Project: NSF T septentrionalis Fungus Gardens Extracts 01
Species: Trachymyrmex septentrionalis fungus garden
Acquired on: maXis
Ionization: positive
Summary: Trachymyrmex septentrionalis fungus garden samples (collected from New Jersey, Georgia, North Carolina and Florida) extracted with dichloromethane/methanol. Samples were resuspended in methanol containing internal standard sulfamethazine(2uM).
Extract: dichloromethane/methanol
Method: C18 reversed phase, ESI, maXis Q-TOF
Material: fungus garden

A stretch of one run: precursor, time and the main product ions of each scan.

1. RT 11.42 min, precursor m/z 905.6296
{230.0379, 47},{245.1015, 44}
{245.1465, 43},{246.1327, 59}
{301.0608, 72},{309.1659, 53}
{336.2307, 47},{340.1070, 41}
{344.1422, 59},{362.1964, 44}
{371.2391, 74},{408.2544, 51}
{449.2147, 47},{454.2501, 51}
{460.2137, 42},{469.2403, 53}
{518.2781, 42},{591.3010, 44}
{592.2551, 83},{593.2545, 55}
{608.2638, 49},{663.5676, 45}
{731.4598, 50},{741.4675, 53}
{744.8270, 74},{771.6733, 41}
{835.7666, 43},{843.5738, 51}
{843.6359, 51},{845.6075, 55}
{865.2927, 50},{888.5620, 61}
{901.5948, 54},{902.6331, 116}
{903.6151, 274},{905.6317, 999}

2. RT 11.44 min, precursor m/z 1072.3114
{217.1019, 122},{225.0390, 129}
{281.0540, 139},{286.9992, 141}
{299.0565, 281},{300.0716, 173}
{303.2917, 175},{315.1488, 178}
{341.0382, 161},{342.0205, 129}
{355.0136, 143},{355.0696, 999}
{356.0710, 334},{357.0713, 111}
{358.0638, 117},{359.0290, 530}
{360.0298, 173},{371.1162, 109}
{371.2394, 178},{372.1002, 358}
{373.0893, 155},{429.0898, 897}
{430.0903, 268},{431.0901, 362}
{433.2596, 185},{611.4700, 127}
{643.9411, 106},{881.7634, 159}
{884.6109, 115},{892.0141, 106}
{900.5770, 152},{1002.7546, 131}
{1003.0316, 182},{1008.7274, 127}
{1014.6899, 122},{1018.1374, 152}

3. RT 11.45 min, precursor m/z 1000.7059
{225.0446, 139},{227.0243, 95}
{241.0942, 78},{286.8474, 71}
{299.0670, 167},{329.0835, 83}
{337.1257, 143},{341.0268, 68}
{350.1210, 89},{355.0686, 390}
{355.1359, 122},{356.0813, 118}
{357.1517, 77},{358.0549, 70}
{359.0226, 94},{369.1659, 85}
{372.0992, 110},{393.1709, 68}
{413.1285, 98},{429.0885, 114}
{429.2341, 90},{430.0881, 127}
{435.1801, 70},{451.1908, 88}
{479.2729, 95},{491.2559, 102}
{503.1031, 74},{537.5349, 73}
{614.1892, 71},{742.5069, 69}
{762.5800, 76},{832.5577, 77}
{879.7511, 185},{880.7412, 160}
{998.6809, 402},{1000.7083, 999}

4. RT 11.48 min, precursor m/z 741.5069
{173.1523, 15},{204.9966, 17}
{253.1084, 10},{259.1704, 10}
{263.1238, 10},{305.1546, 13}
{309.1341, 11},{310.1291, 9}
{336.2576, 10},{373.2327, 8}
{405.3653, 8},{409.4324, 7}
{418.9910, 9},{431.2217, 11}
{473.0222, 8},{478.1425, 12}
{499.3375, 9},{505.4624, 10}
{512.3111, 7},{551.3278, 12}
{554.4844, 11},{569.0110, 9}
{601.5196, 9},{603.5289, 8}
{604.3497, 7},{615.4927, 10}
{621.5018, 8},{628.5410, 8}
{645.0733, 14},{685.4413, 10}
{730.9551, 7},{738.4648, 11}
{738.6816, 11},{739.1306, 9}
{739.5979, 9},{741.5068, 999}

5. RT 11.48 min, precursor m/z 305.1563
{222.8565, 49},{245.1686, 100}
{253.8520, 77},{256.8924, 136}
{305.1571, 999}

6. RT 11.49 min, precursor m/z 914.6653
{217.1013, 61},{241.1440, 96}
{263.2378, 94},{265.1078, 65}
{299.1431, 59},{309.0399, 66}
{309.0866, 83},{310.9634, 72}
{311.1174, 135},{344.1476, 62}
{353.1290, 59},{389.1540, 52}
{403.1897, 66},{423.9840, 52}
{424.1890, 55},{429.2802, 65}
{476.3063, 54},{505.4543, 70}
{542.3737, 64},{556.0134, 59}
{558.5991, 72},{603.5500, 86}
{697.4937, 66},{724.4825, 60}
{745.4015, 65},{751.6138, 74}
{763.4359, 70},{786.4149, 65}
{802.5393, 130},{802.5890, 53}
{853.7354, 96},{858.6263, 58}
{859.6163, 62},{912.6794, 144}
{913.0438, 66},{914.6653, 999}

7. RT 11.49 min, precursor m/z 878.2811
{223.0606, 34},{237.0794, 999}
{238.0795, 258},{239.0776, 98}
{311.0970, 102}

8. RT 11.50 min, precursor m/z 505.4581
{179.0077, 183},{191.1105, 159}
{240.2613, 109},{325.1290, 123}
{353.2263, 87},{445.3172, 108}
{447.2966, 80},{449.2130, 96}
{458.2874, 120},{503.2976, 133}
{503.6659, 96},{505.4552, 999}

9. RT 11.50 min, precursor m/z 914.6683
{208.8905, 49},{238.9934, 33}
{300.1631, 63},{305.0886, 40}
{311.1120, 119},{325.0805, 36}
{373.2414, 53},{409.1583, 47}
{462.2085, 32},{466.2335, 35}
{485.2682, 55},{504.2631, 51}
{505.4489, 42},{534.3002, 50}
{574.4188, 31},{575.4810, 34}
{634.4036, 57},{728.5093, 39}
{728.5517, 31},{745.7034, 33}
{756.5126, 32},{802.5263, 31}
{825.7397, 32},{843.5703, 34}
{853.2586, 42},{853.6177, 48}
{853.7752, 32},{855.2078, 81}
{859.6091, 33},{882.7885, 36}
{897.0451, 42},{910.5845, 38}
{910.6577, 46},{911.6847, 51}
{912.6480, 224},{914.6697, 999}

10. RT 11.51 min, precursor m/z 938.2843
{223.0649, 54},{225.0419, 59}
{237.0793, 372},{238.0811, 76}
{239.0735, 101},{240.0952, 38}
{281.0478, 121},{285.0089, 77}
{286.0117, 38},{297.0837, 53}
{299.0604, 370},{300.0661, 51}
{301.0583, 94},{311.1007, 59}
{341.0143, 176},{342.0191, 78}
{355.0686, 999},{356.0721, 308}
{357.0670, 181},{358.0684, 68}
{359.0278, 345},{360.0281, 105}
{361.0283, 72},{371.1024, 206}
{373.0989, 60},{415.0368, 73}
{429.0884, 336},{430.0914, 182}
{431.0874, 100},{445.1232, 69}
{446.1223, 37},{503.1088, 40}
{877.7212, 59},{878.7286, 46}
{879.7446, 153},{880.7448, 59}

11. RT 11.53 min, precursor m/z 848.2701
{223.0578, 105},{225.0400, 114}
{226.0415, 60},{237.0748, 67}
{239.0795, 90},{266.9994, 132}
{281.0493, 104},{283.0242, 58}
{285.0083, 196},{287.0183, 56}
{299.0634, 262},{341.0186, 75}
{342.0139, 58},{355.0695, 999}
{355.1747, 77},{356.0710, 370}
{358.1543, 59},{359.0291, 260}
{360.0314, 129},{371.1123, 94}
{373.0828, 83},{429.0827, 72}
{431.0872, 116},{445.1176, 112}
{705.4983, 80},{706.5020, 68}
{803.6021, 72},{804.9399, 58}
{807.9976, 202},{816.5845, 61}
{829.6680, 67},{831.6578, 110}
{845.6790, 73},{846.5131, 65}
{846.6019, 65},{846.7235, 80}

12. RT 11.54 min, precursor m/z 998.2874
{223.0629, 77},{225.0412, 130}
{239.0924, 64},{267.0025, 41}
{281.0509, 150},{285.0143, 102}
{286.0109, 41},{297.0844, 81}
{299.0637, 420},{300.0598, 87}
{301.0554, 75},{341.0176, 86}
{343.0154, 54},{355.0711, 999}
{356.0694, 367},{357.0687, 319}
{358.0611, 59},{359.0276, 540}
{360.0268, 154},{362.0256, 53}
{371.1030, 444},{372.1002, 193}
{373.0877, 151},{374.0956, 38}
{415.0347, 68},{416.0397, 39}
{429.0901, 427},{430.0923, 177}
{431.0887, 119},{432.0969, 50}
{445.1190, 178},{446.1221, 85}
{447.1193, 79},{503.1085, 85}
{504.1054, 43},{995.7209, 54}

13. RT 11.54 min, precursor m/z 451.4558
{187.0436, 83},{205.1899, 82}
{304.0916, 45},{368.3862, 999}
{369.3918, 238},{370.3858, 93}
{408.2316, 34},{417.1308, 52}
{449.0602, 45},{449.3799, 41}
{451.4578, 41}

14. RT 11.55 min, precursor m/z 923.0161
{219.1077, 58},{239.0726, 48}
{285.0173, 47},{288.0399, 45}
{310.1024, 50},{341.0305, 76}
{360.1798, 46},{393.1682, 73}
{433.2253, 53},{465.2557, 45}
{485.0045, 54},{506.2633, 74}
{519.3515, 45},{579.2863, 55}
{605.2770, 59},{617.4020, 46}
{636.4100, 54},{638.4818, 47}
{645.2583, 56},{677.9750, 46}
{685.0081, 46},{770.6254, 57}
{789.9858, 49},{791.1063, 73}
{795.6106, 74},{859.6326, 78}
{860.6053, 55},{861.6235, 60}
{867.6332, 57},{918.6271, 55}
{918.8074, 50},{919.6497, 560}
{919.9976, 47},{920.6508, 432}
{920.7932, 65},{923.0090, 999}

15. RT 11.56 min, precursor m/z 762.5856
{221.0869, 60},{227.0222, 45}
{240.0900, 59},{267.0005, 44}
{282.0454, 57},{283.0521, 44}
{284.0359, 42},{299.0583, 100}
{300.0550, 51},{301.0585, 38}
{337.2285, 53},{341.0124, 87}
{343.9938, 59},{346.2707, 44}
{347.1392, 43},{359.0391, 51}
{380.2126, 38},{419.9931, 59}
{433.3061, 42},{448.3368, 38}
{479.0089, 39},{494.3449, 82}
{576.4160, 71},{606.4758, 276}
{607.4746, 137},{608.4745, 108}
{627.4321, 44},{650.4474, 132}
{650.5093, 65},{663.3013, 42}
{677.5117, 40},{681.5743, 42}
{694.6083, 50},{743.1436, 46}
{747.0352, 46},{762.5858, 999}

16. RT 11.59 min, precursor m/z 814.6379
{203.0692, 400},{219.0639, 234}
{223.0579, 198},{223.0942, 130}
{247.0656, 308},{249.0754, 306}
{267.0811, 423},{277.0761, 221}
{279.1545, 134},{293.0569, 376}
{295.0919, 268},{305.1481, 162}
{311.0765, 168},{311.2995, 206}
{313.0873, 999},{319.1809, 215}
{323.1401, 153},{332.3191, 164}
{341.1492, 142},{349.1352, 325}
{351.1694, 147},{355.0567, 155}
{369.1575, 168},{379.2076, 323}
{409.3321, 140},{576.4979, 153}
{621.9008, 142},{685.0857, 132}
{705.4584, 215},{745.6061, 172}
{746.2195, 170},{756.6213, 134}
{787.4753, 166},{787.5813, 219}
{812.6672, 140},{812.7051, 172}

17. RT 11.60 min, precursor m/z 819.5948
{249.0709, 19},{267.0822, 22}
{277.0627, 17},{283.1549, 19}
{289.1835, 23},{295.0750, 29}
{299.0596, 15},{309.1544, 16}
{341.2003, 17},{426.2200, 19}
{437.0011, 19},{519.3461, 16}
{534.9585, 19},{551.4459, 16}
{561.3774, 15},{572.4429, 22}
{578.3336, 15},{589.3684, 26}
{615.5500, 21},{694.5776, 16}
{703.6312, 16},{705.4742, 21}
{707.4556, 32},{707.4885, 33}
{759.6497, 17},{761.2155, 16}
{761.6326, 17},{795.9364, 21}
{802.6210, 17},{815.6113, 28}
{816.4441, 18},{816.5975, 30}
{817.5788, 375},{817.7147, 23}
{817.9443, 21},{819.5963, 999}

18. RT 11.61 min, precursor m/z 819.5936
{217.1902, 19},{285.0976, 17}
{287.0924, 25},{295.0848, 37}
{296.0833, 21},{313.0938, 30}
{314.0976, 32},{324.1452, 27}
{342.1635, 30},{396.0102, 31}
{429.2525, 20},{443.3022, 19}
{479.3808, 34},{507.3635, 22}
{605.4622, 16},{616.5204, 25}
{629.5465, 17},{656.5584, 17}
{694.6081, 19},{701.3820, 17}
{705.4489, 21},{705.4843, 19}
{705.5398, 18},{707.4830, 71}
{708.4645, 33},{714.4860, 27}
{734.5818, 19},{738.4785, 17}
{753.6340, 24},{759.6190, 23}
{764.5232, 17},{781.4254, 20}
{816.4833, 19},{816.5975, 20}
{817.5781, 269},{819.5958, 999}

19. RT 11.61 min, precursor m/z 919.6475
{197.1157, 42},{262.2206, 38}
{281.0476, 37},{291.1136, 38}
{293.0986, 52},{293.2007, 48}
{299.0651, 91},{308.1155, 46}
{311.1141, 126},{319.0323, 41}
{341.0178, 94},{355.0689, 320}
{357.0595, 37},{359.0266, 97}
{360.0306, 60},{371.1025, 151}
{373.0935, 49},{380.1740, 49}
{429.0943, 106},{430.0871, 71}
{445.1149, 98},{448.2014, 104}
{466.1322, 37},{476.2739, 37}
{503.1173, 41},{504.2583, 54}
{561.3340, 41},{564.2271, 48}
{857.5930, 40},{860.6166, 58}
{860.6594, 53},{915.6675, 146}
{916.6816, 129},{917.5569, 38}
{917.6283, 326},{919.6477, 999}

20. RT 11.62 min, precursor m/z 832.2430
{207.0302, 107},{230.0470, 66}
{239.0947, 498},{240.0976, 69}
{281.0482, 148},{282.0543, 78}
{286.0168, 70},{295.1677, 87}
{296.1117, 79},{299.0713, 199}
{301.0599, 98},{305.2139, 85}
{307.0713, 67},{341.0175, 130}
{342.0208, 67},{344.9805, 76}
{355.0710, 999},{356.0674, 141}
{359.0314, 125},{360.0302, 85}
{373.0761, 116},{375.0866, 72}
{415.0408, 111},{416.0310, 85}
{417.0261, 71},{418.9902, 65}
{464.3186, 81},{477.0024, 77}
{565.0643, 81},{671.4830, 83}
{689.0148, 91},{706.5101, 143}
{773.5347, 75},{829.4720, 112}
{829.6572, 82},{830.4708, 186}

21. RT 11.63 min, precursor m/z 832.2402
{221.0863, 341},{223.0696, 136}
{226.0414, 159},{239.0966, 999}
{281.0513, 445},{282.0497, 327}
{285.0126, 475},{291.1562, 127}
{299.0609, 979},{300.0611, 242}
{301.0579, 146},{303.0197, 111}
{342.0127, 111},{344.9752, 244}
{355.0720, 877},{356.0703, 591}
{359.0267, 555},{359.0766, 122}
{360.0253, 469},{373.0844, 114}
{400.9868, 120},{415.0430, 327}
{417.0408, 172},{420.9882, 154}
{429.0887, 152},{430.0919, 156}
{489.0688, 127},{495.4679, 131}
{504.1058, 174},{580.3535, 106}
{705.5081, 183},{748.6683, 116}
{773.6077, 107},{773.7089, 115}
{829.5951, 103},{829.6483, 138}

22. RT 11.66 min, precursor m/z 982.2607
{223.0629, 155},{225.0400, 93}
{241.0946, 77},{267.0069, 105}
{281.0516, 88},{283.0530, 54}
{284.0286, 81},{285.0138, 126}
{297.0876, 127},{299.0648, 425}
{300.0567, 152},{301.0641, 61}
{303.0205, 70},{314.1208, 59}
{341.0156, 192},{342.0061, 46}
{355.0710, 999},{356.0700, 473}
{357.0764, 162},{359.0280, 344}
{360.0287, 217},{369.1208, 71}
{371.1023, 293},{372.1009, 190}
{373.0808, 174},{374.0971, 54}
{415.0390, 111},{419.0038, 49}
{429.0942, 461},{430.0889, 114}
{445.1102, 100},{503.1190, 80}
{504.1093, 148},{927.2524, 127}
{928.2411, 151},{929.2426, 81}

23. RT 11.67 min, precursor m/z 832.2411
{207.0323, 33},{221.0852, 162}
{225.0440, 145},{239.0964, 366}
{240.0966, 64},{266.9987, 94}
{281.0543, 185},{282.0505, 60}
{285.0111, 95},{295.1120, 55}
{299.0628, 354},{300.0598, 120}
{301.0630, 45},{313.1124, 46}
{341.0235, 99},{342.0190, 37}
{344.9648, 31},{355.0709, 999}
{356.0712, 311},{357.0692, 125}
{358.0665, 51},{359.0285, 306}
{360.0302, 79},{373.0805, 109}
{400.9830, 47},{415.0358, 175}
{416.0341, 139},{417.0317, 42}
{418.9993, 45},{429.0840, 104}
{430.0885, 49},{431.0847, 32}
{489.0511, 34},{828.4468, 37}
{830.4575, 33}

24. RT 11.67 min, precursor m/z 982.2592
{223.0634, 167},{225.0342, 68}
{239.0892, 45},{281.0520, 212}
{285.0088, 49},{287.0110, 47}
{297.0848, 75},{298.0787, 38}
{299.0634, 341},{300.0617, 61}
{301.0636, 54},{303.0178, 66}
{341.0207, 159},{355.0698, 999}
{356.0706, 300},{357.0734, 126}
{358.0735, 105},{359.0318, 262}
{360.0292, 54},{361.0242, 145}
{371.1026, 243},{372.1024, 84}
{373.0797, 102},{407.0991, 38}
{415.0392, 82},{416.0306, 48}
{429.0887, 486},{430.0858, 92}
{431.0917, 95},{445.1186, 72}
{503.1058, 72},{505.1252, 40}
{921.7540, 35},{927.2404, 143}
{928.2318, 81},{929.2403, 43}

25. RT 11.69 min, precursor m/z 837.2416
{209.0161, 92},{221.0836, 325}
{225.0379, 114},{239.0966, 337}
{241.0913, 232},{268.0014, 116}
{269.0028, 122},{281.0486, 232}
{282.0486, 223},{285.0118, 160}
{299.0627, 598},{300.0625, 291}
{301.0595, 459},{302.0588, 141}
{341.0193, 110},{342.0237, 106}
{343.0257, 118},{344.9749, 115}
{355.0676, 988},{356.0686, 999}
{357.0674, 931},{358.0690, 274}
{359.0338, 414},{359.0680, 177}
{360.0320, 236},{360.0636, 106}
{361.0225, 187},{375.0820, 103}
{415.0348, 253},{416.0423, 107}
{417.0378, 267},{418.0368, 146}
{420.9949, 114},{431.0877, 148}
{833.6136, 171},{834.6617, 97}

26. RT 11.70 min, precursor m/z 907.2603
{207.0342, 139},{221.0842, 80}
{239.0956, 294},{240.0981, 148}
{281.0548, 211},{295.1063, 157}
{299.0601, 337},{301.0618, 96}
{330.1291, 93},{341.0173, 158}
{342.0165, 91},{343.0051, 92}
{348.1419, 128},{348.1903, 86}
{353.1191, 79},{355.0699, 999}
{356.0656, 405},{357.0679, 128}
{358.0670, 96},{359.0299, 276}
{360.0299, 100},{361.0315, 87}
{362.0308, 79},{369.1157, 107}
{415.0305, 127},{416.0384, 132}
{417.0432, 86},{429.0861, 302}
{430.0897, 538},{431.0758, 77}
{474.9970, 83},{489.0511, 84}
{549.0212, 94},{554.0233, 79}
{633.4109, 85},{671.5391, 80}

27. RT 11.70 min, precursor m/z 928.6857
{203.1261, 67},{222.0867, 82}
{223.0648, 91},{267.9860, 73}
{269.9762, 69},{285.0137, 86}
{287.0032, 61},{299.0682, 225}
{300.0775, 97},{301.0542, 100}
{343.0200, 91},{355.0682, 409}
{356.0689, 302},{357.0718, 271}
{358.0666, 106},{359.0604, 110}
{361.0260, 271},{362.0270, 79}
{363.0246, 63},{371.1048, 109}
{372.1011, 172},{373.1008, 103}
{374.0796, 69},{375.0797, 82}
{416.0465, 74},{417.0334, 70}
{429.0884, 69},{474.0783, 73}
{532.3810, 61},{646.2333, 73}
{798.5729, 59},{869.6525, 64}
{925.5637, 64},{925.7806, 65}
{926.6996, 156},{928.6782, 999}

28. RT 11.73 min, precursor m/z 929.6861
{215.1718, 76},{223.0676, 107}
{225.0625, 64},{240.0924, 49}
{281.0547, 67},{299.0577, 132}
{303.0597, 57},{319.1197, 56}
{355.0667, 154},{371.1015, 98}
{373.1004, 103},{380.1628, 80}
{487.3564, 62},{530.2693, 54}
{596.9651, 62},{597.4800, 77}
{599.5004, 53},{716.5779, 63}
{728.5186, 83},{732.9473, 57}
{756.6047, 85},{817.5596, 72}
{820.5283, 92},{866.6607, 56}
{868.6524, 119},{869.7119, 121}
{871.6663, 63},{875.7125, 69}
{921.7045, 56},{925.5556, 88}
{925.7545, 79},{926.5507, 117}
{926.6553, 236},{927.2264, 59}
{927.6794, 144},{929.6795, 999}

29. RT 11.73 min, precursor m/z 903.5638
{225.0452, 189},{239.0923, 685}
{240.0961, 117},{281.0527, 226}
{282.0443, 61},{285.0110, 142}
{286.0588, 74},{299.0613, 349}
{313.1282, 65},{341.0235, 234}
{355.0691, 999},{356.0683, 194}
{357.0735, 105},{359.0280, 638}
{360.0273, 216},{361.0267, 61}
{369.1392, 82},{373.0780, 162}
{400.9751, 109},{415.0422, 251}
{416.0418, 65},{429.0885, 931}
{430.0840, 331},{503.1111, 97}
{515.2562, 63},{580.7529, 83}
{591.2640, 146},{609.2977, 70}
{624.2540, 76},{652.1386, 71}
{841.7151, 71},{885.5474, 686}
{886.5532, 499},{887.5552, 130}
{888.5630, 84},{903.5547, 290}

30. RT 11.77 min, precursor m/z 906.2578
{221.0829, 160},{225.0431, 228}
{239.0942, 564},{240.0970, 114}
{281.0493, 159},{283.0575, 60}
{285.0080, 69},{295.1040, 190}
{299.0630, 716},{300.0632, 112}
{301.0584, 74},{313.1096, 86}
{341.0148, 323},{342.0168, 114}
{343.0132, 67},{355.0716, 999}
{356.0692, 491},{357.0692, 204}
{358.0725, 59},{359.0275, 504}
{360.0253, 125},{361.0258, 107}
{366.1526, 63},{373.0776, 78}
{400.9922, 76},{415.0350, 237}
{416.0371, 99},{419.0009, 64}
{429.0895, 696},{430.0909, 342}
{431.0849, 196},{489.0554, 86}
{885.5591, 185},{886.5637, 109}
{903.5626, 183},{904.5698, 120}

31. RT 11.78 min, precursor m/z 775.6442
{224.0636, 105},{299.0538, 101}
{300.0750, 51},{317.1297, 104}
{355.0667, 26},{360.0329, 99}
{429.0803, 55},{430.3500, 60}
{433.3885, 61},{473.3930, 40}
{476.3856, 100},{516.2706, 68}
{532.9562, 32},{573.3668, 43}
{597.5120, 39},{623.4145, 58}
{625.4491, 63},{645.6616, 63}
{658.4913, 57},{662.6052, 47}
{689.0165, 39},{699.9846, 72}
{707.5365, 47},{715.5991, 31}
{717.4513, 64},{719.5964, 45}
{727.4054, 32},{757.6678, 43}
{771.7338, 44},{772.1048, 27}
{772.7161, 48},{773.6002, 69}
{773.6234, 103},{773.6957, 37}
{773.7386, 50},{775.6405, 999}

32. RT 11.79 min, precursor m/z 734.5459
{214.9949, 131},{353.2214, 83}
{385.2896, 128},{462.3347, 92}
{463.3306, 50},{474.3836, 61}
{478.4714, 108},{495.2132, 97}
{514.0512, 76},{552.3384, 51}
{569.5107, 123},{580.0190, 92}
{580.1467, 62},{615.4951, 90}
{667.6144, 97},{673.6501, 92}
{675.0091, 67},{675.4900, 62}
{676.5843, 999},{677.5887, 390}
{677.7286, 56},{678.5749, 76}
{697.5220, 237},{698.5270, 75}
{699.5630, 55},{710.1357, 42}
{730.5859, 100},{731.5648, 117}
{731.7614, 81},{732.4407, 62}
{732.5532, 179},{732.6032, 201}

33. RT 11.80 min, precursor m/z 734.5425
{261.9976, 135},{374.2553, 80}
{395.2242, 116},{423.3004, 96}
{436.4834, 98},{437.3407, 155}
{438.2200, 109},{504.2831, 118}
{553.9951, 84},{556.2766, 52}
{564.3581, 114},{613.9991, 93}
{620.4221, 91},{632.4862, 71}
{633.0291, 118},{652.9684, 107}
{673.5232, 64},{676.5222, 105}
{676.5922, 698},{677.5905, 999}
{678.5811, 73},{679.1199, 53}
{694.5144, 78},{697.5222, 84}
{699.6989, 71},{709.9984, 87}
{718.6317, 78},{724.1180, 75}
{732.0527, 78},{732.5811, 57}
{732.6931, 126},{732.8208, 190}

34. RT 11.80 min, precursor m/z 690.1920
{208.0352, 151},{224.0807, 129}
{225.0415, 280},{227.0399, 244}
{239.0926, 327},{240.1078, 112}
{241.0947, 180},{269.0023, 113}
{283.0433, 122},{287.0069, 322}
{296.1044, 179},{297.0987, 121}
{299.0613, 188},{300.0607, 153}
{301.0596, 187},{341.0231, 120}
{342.0266, 265},{343.0157, 520}
{345.0105, 133},{355.0716, 501}
{356.0704, 444},{357.0686, 309}
{358.0653, 478},{359.0323, 447}
{360.0263, 769},{361.0285, 999}
{362.0278, 521},{363.0327, 174}
{401.9890, 161},{421.9902, 172}
{430.0907, 167},{431.0857, 355}
{432.0911, 176},{433.0928, 133}
{687.4476, 150},{687.7986, 120}

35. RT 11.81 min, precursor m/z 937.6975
{206.8887, 124},{225.0393, 193}
{239.0973, 140},{299.0606, 140}
{300.0607, 120},{340.2091, 134}
{359.0368, 224},{429.0941, 136}
{430.2870, 149},{431.0518, 138}
{445.1252, 136},{478.9903, 124}
{528.3729, 132},{595.2437, 145}
{601.5351, 126},{608.9999, 159}
{629.5320, 151},{631.0822, 232}
{661.2319, 122},{698.5357, 173}
{807.6475, 146},{815.5450, 212}
{834.0132, 149},{858.4540, 142}
{878.1059, 163},{878.7209, 240}
{879.2559, 309},{879.6619, 163}
{879.7448, 999},{880.7407, 549}
{880.7914, 126},{881.7615, 350}
{933.6926, 122},{934.6804, 254}
{935.1935, 183},{935.6600, 413}

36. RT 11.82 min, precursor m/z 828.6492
{206.0914, 78},{221.0830, 249}
{226.9034, 117},{239.0976, 138}
{239.1252, 113},{258.1089, 95}
{264.0853, 113},{265.0645, 75}
{266.0987, 92},{267.0866, 768}
{268.0949, 81},{273.2346, 134}
{281.0500, 74},{285.0191, 76}
{285.0969, 999},{286.0992, 190}
{287.0979, 100},{296.0991, 67}
{309.2827, 65},{335.1447, 91}
{355.0670, 213},{363.3241, 97}
{397.2229, 86},{429.3373, 109}
{489.0520, 75},{506.3565, 129}
{530.3528, 89},{675.4985, 78}
{705.4886, 107},{712.0656, 72}
{773.5671, 126},{825.6158, 89}
{826.4476, 238},{826.6028, 161}
{826.7339, 138},{828.6385, 255}

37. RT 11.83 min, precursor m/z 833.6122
{193.0817, 39},{204.0742, 34}
{211.0910, 33},{221.1024, 69}
{222.0812, 64},{225.0419, 52}
{227.0371, 53},{239.0920, 42}
{249.0845, 60},{267.0900, 78}
{268.9717, 35},{285.0049, 41}
{285.0944, 143},{285.1396, 32}
{286.0953, 32},{295.0988, 57}
{299.0600, 53},{300.0614, 32}
{355.0729, 66},{357.0689, 94}
{394.1792, 34},{400.9942, 33}
{416.0326, 50},{420.0065, 34}
{429.0882, 51},{430.0913, 49}
{432.2326, 34},{696.5637, 36}
{706.4894, 50},{711.3480, 35}
{717.5912, 35},{773.5817, 130}
{774.6043, 47},{775.5953, 38}
{831.5958, 288},{833.6110, 999}

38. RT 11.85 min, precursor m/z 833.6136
{221.0823, 88},{222.0814, 48}
{223.0951, 47},{251.2560, 38}
{265.0751, 40},{267.0767, 93}
{269.0018, 65},{285.0921, 164}
{286.0996, 62},{299.0694, 46}
{299.1269, 62},{355.0785, 171}
{356.0722, 152},{357.0543, 48}
{359.0124, 40},{374.0794, 38}
{397.2191, 100},{402.9850, 38}
{413.2076, 40},{416.0486, 58}
{431.0762, 50},{479.3132, 43}
{487.3190, 46},{493.3901, 51}
{590.3582, 51},{661.4603, 41}
{773.5884, 99},{797.6182, 46}
{830.2723, 40},{830.4788, 129}
{830.6187, 46},{831.4584, 42}
{831.5837, 238},{831.6562, 90}
{831.7382, 42},{833.6127, 999}

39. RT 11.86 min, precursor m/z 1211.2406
{261.1278, 42},{355.0717, 55}
{374.0721, 49},{541.1091, 78}
{543.1208, 49},{553.0310, 41}
{565.0836, 50},{615.1407, 80}
{657.1249, 36},{701.0605, 58}
{747.9686, 49},{818.0089, 49}
{837.5469, 53},{846.1157, 37}
{855.0089, 32},{982.5729, 48}
{1084.5623, 33},{1087.2017, 42}
{1133.1404, 43},{1136.4023, 33}
{1140.8466, 38},{1151.2755, 888}
{1151.7498, 38},{1151.8176, 37}
{1151.9983, 33},{1152.2881, 999}
{1153.1714, 32},{1153.2843, 751}
{1153.4059, 30},{1154.2861, 580}
{1155.2819, 264},{1156.2998, 178}
{1157.2782, 48},{1158.2603, 53}
{1158.3339, 31},{1209.2405, 83}

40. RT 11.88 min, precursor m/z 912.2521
{221.0877, 244},{222.0801, 159}
{224.0786, 153},{225.0504, 124}
{227.0372, 249},{239.0957, 375}
{240.0930, 183},{241.0962, 229}
{281.0530, 250},{283.0446, 115}
{299.0574, 296},{300.0605, 173}
{301.0588, 391},{302.0620, 214}
{341.0165, 165},{344.0146, 159}
{355.0665, 999},{356.0689, 507}
{357.0716, 828},{358.0707, 250}
{359.0241, 305},{360.0297, 668}
{361.0352, 330},{363.0242, 136}
{402.9841, 185},{416.0507, 130}
{417.0344, 249},{418.0304, 151}
{429.0842, 502},{430.0898, 350}
{431.0920, 592},{432.0825, 121}
{433.1007, 125},{490.0510, 135}
{491.0554, 110},{909.5668, 236}
